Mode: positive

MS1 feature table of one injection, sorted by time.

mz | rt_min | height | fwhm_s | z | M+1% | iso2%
369.112 | 3.52 | 8.2e1 | 6 | 1 | 33 | -
193.051 | 3.54 | 7.4e1 | 3 | - | - | -
154.992 | 3.54 | 3.4e1 | 11 | - | - | -
757.191 | 3.55 | 1.2e2 | 4 | - | - | -
102.015 | 3.57 | 5.3e1 | 27 | - | - | -
353.129 | 3.59 | 4.9e1 | 3 | - | - | -
327.198 | 3.59 | 4.2e1 | 3 | - | - | -
125.026 | 3.68 | 5.4e1 | 3 | - | - | -
130.010 | 3.69 | 5.0e1 | 21 | - | - | -
353.131 | 3.70 | 1.0e2 | 3 | - | - | -
141.960 | 3.71 | 9.6e1 | 27 | - | - | -
836.140 | 3.72 | 3.5e1 | 2 | - | - | -
649.072 | 3.73 | 6.1e1 | 3 | - | - | -
422.132 | 3.74 | 8.9e1 | 5 | - | - | -
385.048 | 3.74 | 7.2e1 | 2 | - | - | -
365.115 | 3.74 | 3.3e1 | 2 | - | - | -
516.166 | 3.77 | 9.0e1 | 3 | - | - | -
111.020 | 3.77 | 4.8e1 | 29 | - | - | -
521.189 | 3.79 | 4.5e1 | 3 | - | - | -
549.170 | 3.81 | 1.2e2 | 3 | - | - | -
602.082 | 3.81 | 7.7e1 | 3 | - | - | -
573.132 | 3.81 | 3.6e1 | 3 | 1 | 33 | -
487.043 | 3.82 | 1.3e2 | 3 | 1 | 27 | -
409.106 | 3.82 | 1.3e2 | 4 | - | - | -
828.145 | 3.82 | 1.2e2 | 2 | 1 | 59 | -
369.112 | 3.82 | 1.1e2 | 2 | - | - | -
773.227 | 3.82 | 1.1e2 | 2 | - | - | -
673.110 | 3.82 | 1.1e2 | 3 | - | - | -
207.480 | 3.82 | 1.1e2 | 2 | - | - | -
378.023 | 3.82 | 1.0e2 | 4 | - | - | -
1059.212 | 3.82 | 1.0e2 | 2 | - | - | -
414.077 | 3.82 | 9.8e1 | 3 | 2 | 36 | -
209.071 | 3.82 | 9.4e1 | 2 | - | - | -
811.194 | 3.82 | 8.9e1 | 2 | - | - | -
418.168 | 3.82 | 8.6e1 | 3 | - | - | -
993.736 | 3.82 | 7.5e1 | 2 | - | - | -
599.141 | 3.82 | 6.4e1 | 4 | - | - | -
415.079 | 3.82 | 5.6e1 | 2 | - | - | -
1186.793 | 3.82 | 4.7e1 | 2 | - | - | -
426.088 | 3.82 | 4.2e1 | 3 | - | - | -
